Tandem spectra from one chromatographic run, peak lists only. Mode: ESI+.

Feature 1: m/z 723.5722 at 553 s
strong (>30%): 723.5762
medium (5-30%): 226.9509 685.4398 686.4449 720.4982 721.5046 721.5783
weak (<5%): 81.0322 81.0682 184.8881 216.9199 218.9207 240.2672 269.1458 284.2878 316.1593 362.9468 375.2188 418.9562 420.8814 425.2241 488.7737 488.8438 534.7325 655.4817 707.5468 720.8926 721.2607

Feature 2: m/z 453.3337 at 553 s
strong (>30%): 187.0373 453.3325
medium (5-30%): 80.9480 158.9612 189.0405 226.9435 436.9600 450.7475
weak (<5%): 102.0953 150.1305 157.1168 188.0449 217.0076 218.9210 268.0687 315.2065 321.8439 383.1881 384.1631 385.2984 412.9734 413.2408 437.0017 450.4058 451.2115 451.3976

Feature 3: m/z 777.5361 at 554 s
strong (>30%): 777.5378
medium (5-30%): 101.0717 226.9578 643.5137 756.5113 773.5169 775.5529
weak (<5%): 101.0943 157.1183 172.9740 193.1390 350.8127 351.2105 353.2302 381.3896 495.3026 641.5850 651.7906 742.2944 765.5229 766.5670 773.6042 773.8896 774.1698 774.5151 774.5858 774.6698 774.9861

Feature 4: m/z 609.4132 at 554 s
strong (>30%): 609.4155
medium (5-30%): 186.1260 226.9499 607.3875 607.4957
weak (<5%): 115.0789 117.0910 164.9286 214.1451 233.1124 236.9397 247.8248 273.1830 391.3466 411.3561 545.4101 565.7513 590.0541 590.3851 601.4273 606.4510

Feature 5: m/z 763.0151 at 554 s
strong (>30%): 763.0182
medium (5-30%): 87.0447 99.0789 101.0695 215.1554 226.9506 438.7871 445.2763 525.3563 563.3774 621.4175 679.4658 707.1670 739.5107 757.5529 759.6070 760.5311

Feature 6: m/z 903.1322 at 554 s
strong (>30%): 899.6783 903.1296
medium (5-30%): 623.2819 873.6218 880.5977 900.6858 901.6144
weak (<5%): 226.9438 273.1877 286.9069 300.8112 366.1383 566.8815 679.4681 702.8679 744.3187 764.8568 813.1269 843.2563 874.1095 880.2736 881.1920 898.6783 899.2885 900.1524 900.5803 901.1744 901.4563

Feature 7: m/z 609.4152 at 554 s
strong (>30%): 609.4145
medium (5-30%): 117.0906 607.4509 607.5020
weak (<5%): 99.0358 214.1285 216.9180 244.1705 273.1827 291.2296 337.1037 356.2633 472.9102 487.3367 531.4437 547.0167 589.0903 590.4148 590.7442 594.4678 605.1810 605.3098 606.4086 606.4663 606.4804 606.8846

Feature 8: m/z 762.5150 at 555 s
strong (>30%): 762.5149
medium (5-30%): 99.0781 101.0705 337.1012 352.8027 380.2522 389.2456 409.2652 438.2978 447.2895 505.3517 525.3489 583.3869 621.4206 641.4308 737.5123 739.5075 740.0131 759.4141 759.5471 760.0269 760.5229 760.5961
weak (<5%): 467.3144

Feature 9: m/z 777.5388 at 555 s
strong (>30%): 777.5358
medium (5-30%): 643.5271 773.5510 774.5509 775.5528
weak (<5%): 117.0944 164.9181 206.1283 286.8610 294.9437 364.1797 367.2130 447.8448 463.2650 466.3016 605.4583 612.9199 644.5353 645.4428 698.4548 707.6074 712.5157 756.5192 773.8295 773.8782 774.3161 774.5062 775.0449

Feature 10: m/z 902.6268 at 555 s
strong (>30%): 902.6286
medium (5-30%): 899.6063 899.6763 900.1393 900.6360 900.6846
weak (<5%): 87.0446 117.0901 158.9638 216.9223 226.9461 255.1542 362.9175 453.3182 587.4763 587.5599 589.4310 619.4385 740.6108 873.6038 874.1057 880.6022 881.3097 898.6782 898.9486 899.2770 899.9424 900.2822

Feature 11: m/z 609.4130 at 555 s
strong (>30%): 609.4129
medium (5-30%): 607.4869 607.5240
weak (<5%): 81.0310 117.0891 186.1243 213.1084 244.1662 273.1935 295.2025 380.1193 387.2340 445.2705 545.4279 606.4477 606.4754

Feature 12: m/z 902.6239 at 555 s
strong (>30%): 902.6243
medium (5-30%): 898.6722 899.6766 900.6663
weak (<5%): 117.0887 175.1289 184.8885 186.1250 226.9546 273.1677 587.5463 617.4255 748.5536 795.5112 873.0803 873.6112 874.0924 880.5561 880.6235 880.9314 881.2694 898.9509 899.1552 899.5929 899.8802 899.9492 900.1396 901.1044

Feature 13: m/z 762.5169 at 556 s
strong (>30%): 762.5100
medium (5-30%): 101.0711 331.2039 447.2938 467.3112 496.3172 503.3294 505.3305 525.3604 563.3786 737.5064 739.5108 740.0077 757.5456 759.5380 760.0348 760.5311
weak (<5%): 117.0915 226.9475 757.1882 758.5449

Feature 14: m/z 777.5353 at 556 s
strong (>30%): 777.5369
medium (5-30%): 226.9504 643.5267 773.8593 774.5571 775.0590 775.5595
weak (<5%): 89.0589 97.1039 101.0726 200.1253 293.1969 337.1067 363.9025 367.2090 442.2596 443.2766 496.3948 547.4236 588.3896 645.4628 646.4465 671.4316 757.0125 770.7354 773.5273 773.6264 774.6227

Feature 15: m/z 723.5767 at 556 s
strong (>30%): 723.5762
medium (5-30%): 124.8952 262.2529 263.2519 708.5712 720.9573 721.5648
weak (<5%): 101.0768 158.9641 216.9225 244.9620 317.2065 352.7983 485.2951 528.5242 545.3638 546.5297 623.4029 636.9424 651.5437 669.8203 685.4216 686.4427 709.5898 709.7338 716.9007 720.4625 720.5179

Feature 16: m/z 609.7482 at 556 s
strong (>30%): 609.7485
medium (5-30%): 607.5068
weak (<5%): 81.0319 117.0888 175.1329 184.8887 186.1237 200.9538 215.1454 244.1694 267.8459 336.9223 423.3650 545.4137 606.4603 607.3991 607.7842

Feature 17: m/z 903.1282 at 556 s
strong (>30%): 903.1265
medium (5-30%): 899.6799 901.6198
weak (<5%): 117.0905 226.9482 445.2771 487.3319 503.3136 561.4229 588.5629 733.4428 764.5235 833.6205 872.5947 880.6094 892.1384 898.6622 898.7093 899.1385 899.2717 899.3646 899.6096 899.9423 900.1530 900.2698 900.5726 900.6588 901.1422

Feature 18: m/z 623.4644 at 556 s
strong (>30%): 211.0916 620.5366 623.4625
medium (5-30%): 158.9628 226.9516 352.8019 395.3650 619.4519 620.3702 620.4523 621.4385
weak (<5%): 80.9474 177.1679 216.9212 284.9257 321.8249 339.2942 356.1683 456.8390 549.9385 575.3737 599.0643 599.3184 619.5323 620.9278 621.3080 621.3608 621.5856

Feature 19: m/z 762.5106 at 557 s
strong (>30%): 762.5148
medium (5-30%): 101.0717 101.0982 117.0897 157.1236 175.1328 215.1451 226.9500 429.2829 438.2919 467.3086 563.3715 621.4177 737.4980 739.5129 740.0138 759.3939 759.5204 759.5827 760.0394 760.5444
weak (<5%): 99.0818 380.2619 554.8864

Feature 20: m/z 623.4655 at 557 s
strong (>30%): 211.0948 620.5301 623.4628
medium (5-30%): 150.0408 216.9217 226.9523 247.1790 301.1316 311.2964 314.1867 330.2076 362.9409 395.3633 430.9135 488.7775 580.2704 620.3734 620.4210 620.4807 621.4165 621.5299 621.7957 621.8957
weak (<5%): 81.0693 222.1295 485.3234 578.8668 621.3029

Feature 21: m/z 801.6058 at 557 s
strong (>30%): 801.6077
medium (5-30%): 219.1272 226.9477 323.2551 430.9201 797.5126 797.6141 797.6528 797.8643 798.5996 799.5791 799.6199
weak (<5%): 184.8896 310.7179 422.9821 467.3674 487.3556 497.3231 498.8988 513.5883 602.5131 655.4593 695.4618 775.1799 777.5580 783.8544 798.2007 799.4617

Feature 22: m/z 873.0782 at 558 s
strong (>30%): 873.0803
medium (5-30%): 849.5692 850.0752 870.0942 870.6025
weak (<5%): 87.0428 117.0908 203.1270 226.9559 229.1417 313.2051 362.9252 409.2535 467.3051 531.3167 566.8950 710.6619 711.6815 786.5616 822.2388 844.0519 845.0772 850.5822 851.0859 869.6095 869.6580 870.9692 871.1085

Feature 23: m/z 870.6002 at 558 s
strong (>30%): 87.0444 226.9493 849.5704 850.0778 850.5812 870.6041
medium (5-30%): 184.8872 253.8871 309.2786 331.2198 337.0725 515.3492 643.5170 692.6402 693.6608 785.5112 820.5652 821.0552 822.5646 827.5580 851.5821 866.3749 866.5835 866.6439 867.5167 867.5774 867.6344 868.6247

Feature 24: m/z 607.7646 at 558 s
strong (>30%): 175.1373 186.1260 389.2501 604.4400 604.5005 605.4398 605.4754
medium (5-30%): 197.1034 305.8700 365.1397 371.2399 544.9849

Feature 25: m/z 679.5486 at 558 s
strong (>30%): 365.1365 679.5482
medium (5-30%): 337.1035 366.1372 632.4109 666.2241 675.9514 677.4032 677.4760 677.5344
weak (<5%): 89.0600 101.0722 124.1182 191.1437 226.9514 243.9402 338.1068 342.7883 367.1427 510.9271 590.3971 631.4105 657.1076 676.4366 676.5157 676.7995 677.3326 677.5985

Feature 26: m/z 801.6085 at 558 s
strong (>30%): 801.6073
medium (5-30%): 158.9638 226.9529 430.9182 498.8940 797.6467 798.6320 799.5322 799.5893
weak (<5%): 161.1313 163.0760 166.1307 249.1922 297.0134 337.0931 422.8048 423.8562 445.3304 730.5676 736.6266 788.5367 789.1409 797.4793 797.8323 798.4818 799.3643 799.6517 799.8749

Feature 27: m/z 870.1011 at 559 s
strong (>30%): 87.0434 226.9504 849.5798 850.0798 850.5779 851.0767 870.0969
medium (5-30%): 81.0311 158.9609 228.9519 287.1756 299.1488 313.1942 371.2372 430.9146 566.8979 656.6359 710.6656 798.0609 799.5391 804.4281 826.5638 826.9993 827.5775 866.0952 866.5970 867.5472 867.6095

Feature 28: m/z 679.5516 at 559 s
strong (>30%): 365.1372 679.5466
medium (5-30%): 142.9365 337.1027 366.1392 677.4073 677.4834 677.5282
weak (<5%): 101.0691 158.9611 220.2451 226.9428 264.8496 315.1567 317.2386 338.0988 365.0984 373.3366 416.8857 424.9471 474.0245 480.8268 604.4138 631.3843 632.4224 675.9694 676.4362 676.4979

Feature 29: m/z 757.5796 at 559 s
strong (>30%): 757.5853
medium (5-30%): 99.0797 117.0913 157.1238 226.9486 233.1690 247.8242 364.2531 371.2437 389.2543 438.2987 438.7865 447.2954 496.3273 505.3314 525.3385 525.8693 554.3720 554.8653 583.3985 612.4188 621.4163 679.4609 719.4964 737.5142 740.0255 754.5362 754.5962

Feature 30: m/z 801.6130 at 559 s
strong (>30%): 801.6050
medium (5-30%): 158.9642 200.9498 226.9553 294.9348 323.2553 498.9074 797.5246 797.6114 797.6799 797.8757 798.6310 799.5443 799.6432 799.9133
weak (<5%): 185.1153 200.1235 284.8245 365.1406 453.3295 601.4214 634.5294 645.4851 736.6127 771.5381 783.5410 785.1274 800.0237

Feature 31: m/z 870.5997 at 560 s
strong (>30%): 87.0440 849.5776 850.0758 850.5797 870.6023
medium (5-30%): 81.0313 139.0719 226.9517 258.1602 371.2417 389.2593 417.2447 431.2577 566.8866 693.6581 699.4971 710.6532 792.0300 820.5512 821.0602 821.5195 821.5830 822.0567 827.0736 849.1847 850.4902 851.0872 867.6266

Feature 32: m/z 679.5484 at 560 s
strong (>30%): 365.1353 677.5103 679.5478
medium (5-30%): 226.9506 337.1017 366.1440 675.9574 676.4826 677.4080
weak (<5%): 101.0745 121.0983 142.9429 264.8397 321.2399 338.1068 375.2524 391.2412 435.2884 458.3131 488.9394 517.3990 525.4164 592.4919 609.4219 663.4715 667.2125 676.7856 676.9401

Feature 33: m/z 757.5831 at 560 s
strong (>30%): 757.5789
medium (5-30%): 81.0321 87.0424 117.0897 175.1349 186.1255 226.9520 227.1995 244.1672 247.8320 305.8723 344.9080 389.2531 420.8942 438.8011 467.3113 496.3305 496.8383 505.3331 525.3500 563.3758 737.5121 738.5025 753.5387 754.5776 754.6211 755.5800 755.6163

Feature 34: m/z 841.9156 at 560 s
strong (>30%): 841.9134
medium (5-30%): 226.9515 227.2003 525.3490 764.5292 820.5511 839.5762 840.2540
weak (<5%): 216.9255 383.2772 447.2594 531.3893 566.8793 581.7319 583.4003 612.9062 661.4329 661.9418 677.4514 679.4875 723.9044 769.0479 796.5767 807.0558 839.2419 839.3806 839.6247 839.9153

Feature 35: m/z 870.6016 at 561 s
strong (>30%): 87.0436 849.5831 850.0802 850.5751 870.5993
medium (5-30%): 117.0874 184.8865 203.1303 226.9533 371.2421 399.2357 457.2747 515.3297 559.3963 573.3596 675.4428 699.4896 710.6616 820.5577 821.0653 826.5806 827.0737 851.0894 866.7009 867.4782 867.5521 867.6647 868.5814

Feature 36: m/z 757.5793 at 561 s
strong (>30%): 757.5829
medium (5-30%): 99.0831 117.0925 175.1318 226.9534 247.8299 267.1748 325.2206 351.2180 363.9148 380.2456 409.2712 409.7662 438.2871 438.7914 447.2859 466.8022 467.3112 496.3251 525.3388 576.5426 603.4086 612.4141 737.5082 738.5081 754.5832 755.5616 755.6020

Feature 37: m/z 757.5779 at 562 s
strong (>30%): 757.5793
medium (5-30%): 175.1261 197.1133 226.9465 267.1802 305.8666 389.2573 409.7586 438.2935 447.2961 467.8054 496.3290 505.3313 525.3581 563.3791 582.8889 679.4623 737.4947 753.6276 754.5861 754.6320 755.5961
weak (<5%): 81.0314 409.2791 438.7896 467.3121 496.8350 733.4539

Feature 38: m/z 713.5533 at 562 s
strong (>30%): 713.5530
medium (5-30%): 232.9099 415.2190 643.5267 644.5457 710.4570 710.5911 711.4876 711.5422
weak (<5%): 117.0884 133.0837 284.2215 317.1844 342.3084 391.2146 413.0883 511.1952 579.5479 627.4435 628.0913 675.4007 690.4941 696.4743 709.7452 709.8296 709.9885 710.2023 710.7491

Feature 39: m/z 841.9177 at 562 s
strong (>30%): 841.9205
medium (5-30%): 294.9291 681.6184 757.0016 839.5789 840.2581
weak (<5%): 158.9635 227.1983 277.1527 363.9395 365.1404 476.8378 566.8834 582.4373 662.6020 680.6274 737.5045 778.5855 783.5421 800.5724 821.0624 827.3399 838.6614 839.5080 839.6527 839.9022 840.1942

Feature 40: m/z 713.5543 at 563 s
strong (>30%): 713.5527
medium (5-30%): 226.9540 643.5281 709.7422 710.4796 711.4716 711.5410
weak (<5%): 131.1563 148.9382 216.9205 227.2018 243.9453 252.1761 271.0626 302.9837 307.2596 540.3159 574.4653 644.5296 701.5897 709.5408 709.8712 709.9869 710.5483 710.7305 710.8152 710.9529 711.6608

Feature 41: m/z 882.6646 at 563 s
strong (>30%): 880.2723 880.6129 880.9483 882.6647
medium (5-30%): 87.0446 164.9221 186.1263 226.9544 227.1971 252.8749 258.1467 337.0948 473.2006 547.2388 548.2372 557.3837 579.2567 595.3217 607.2482 608.2505 845.5866 878.6159 878.6788 879.6261 881.0380
weak (<5%): 525.3468 844.6817 880.4109

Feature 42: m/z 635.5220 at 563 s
strong (>30%): 635.5233
medium (5-30%): 90.9797 101.0675 157.1231 158.9623 226.9518 362.9225 389.2593 430.9119 496.3235 564.4965 609.4238 609.7433 610.0775 632.4343 633.4233 633.4736 633.5137 633.7483
weak (<5%): 139.0943 258.1799 261.2313 337.1193 356.2891 610.2006 632.5207 632.7612 632.8716

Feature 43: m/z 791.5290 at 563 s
strong (>30%): 764.8625 765.1900 791.5347
medium (5-30%): 216.9198 226.9470 227.1987 311.2967 507.3584 625.4359 721.4586 747.4979 748.4988 753.8879 764.1882 764.5337 765.5359 768.5347 787.0440 787.5137 787.5718 788.5461 788.6097 789.0551 789.4883 789.5358 789.6058 789.8900
weak (<5%): 158.9663

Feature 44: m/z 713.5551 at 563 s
strong (>30%): 713.5538
medium (5-30%): 643.5286 710.5848 711.5359
weak (<5%): 150.1347 184.8865 226.9538 227.2038 300.9043 337.1241 340.9640 351.9010 401.2344 513.3758 599.4702 625.4169 644.5371 692.7968 696.8725 709.4984 709.5844 709.7428 709.7998 709.9884 710.2468 710.4946 710.5464 712.0279

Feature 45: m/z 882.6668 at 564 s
strong (>30%): 880.2726 880.6135 880.9515 882.6680
medium (5-30%): 547.2296 548.2337 607.2548 844.5570 878.6220 879.5731 879.6102 880.1619
weak (<5%): 158.9635 216.9192 226.9554 346.7863 487.2456 583.8788 608.2490 629.3895 689.8849 845.0710 854.4958 864.5688 870.5410 880.0944 880.4614 881.0926

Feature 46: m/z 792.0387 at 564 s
strong (>30%): 792.0352
medium (5-30%): 184.8858 226.9537 227.2020 284.8081 343.2180 351.1459 480.0320 492.6031 505.3654 660.9496 723.5970 739.5142 757.0029 757.5235 764.8619 765.2018 765.5485 765.8719 768.5363 769.0347 769.5462 770.5240 787.5702 789.0586 789.2171 789.5814 790.0520

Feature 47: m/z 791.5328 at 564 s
strong (>30%): 791.5378
medium (5-30%): 227.2017 764.5394 764.8641 765.2000 765.5416 768.5345 769.0259 788.0391 788.5499 789.0561 789.5527
weak (<5%): 157.1021 158.9655 184.8860 216.9233 218.9225 456.3341 488.8758 756.4833 757.0008 757.5123 766.2009 769.5373 787.5436 787.7922 788.8830 789.4918

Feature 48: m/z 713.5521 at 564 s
strong (>30%): 713.5579
medium (5-30%): 709.7282 709.9895 711.5400 711.5867
weak (<5%): 101.0748 164.9192 184.8899 193.1598 301.9582 323.2524 356.2508 401.2262 402.2315 431.2970 497.2691 552.0958 643.5153 644.5363 687.4653 703.7428 709.5784 710.1473 710.2592 710.4664 710.5128 710.5697 710.6124

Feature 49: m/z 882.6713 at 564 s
strong (>30%): 880.2767 880.6160 880.9463 882.6705
medium (5-30%): 519.2296 547.2292 607.2513 608.2700 841.5877 845.0840 878.6053 879.2865 879.5699 879.6096 879.6700 880.4868 880.5485
weak (<5%): 216.9232 233.1765 441.1725 548.2380 702.6436 827.5659 842.7763 875.7358 878.9870 879.9556 881.0792

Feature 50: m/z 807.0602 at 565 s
strong (>30%): 807.0610
medium (5-30%): 101.0727 226.9508 534.2095 599.4409 764.1907 764.5310 783.2005 783.5287 783.8734 802.6130 803.5308 803.5986 804.5793 805.5565
weak (<5%): 150.1290 233.0765 268.9487 339.3529 362.9178 465.2908 534.3746 632.9594 749.0035 763.8310 764.8323 795.5295 803.7972

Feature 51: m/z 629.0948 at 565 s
strong (>30%): 226.9518 629.1008
medium (5-30%): 87.0443 117.0918 150.9340 186.1260 200.1268 247.8287 267.1750 337.1075 411.3604 500.3802 545.3589 551.3785 577.5929 581.7388 609.0602 609.4393 609.7540 610.0927 610.9594 625.5090 625.8976 626.3859 626.4840 627.4272 627.4825 627.5298

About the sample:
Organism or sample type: Homo sapiens
Acquired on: maXis
Material: feces
Title: Danone fermentation study
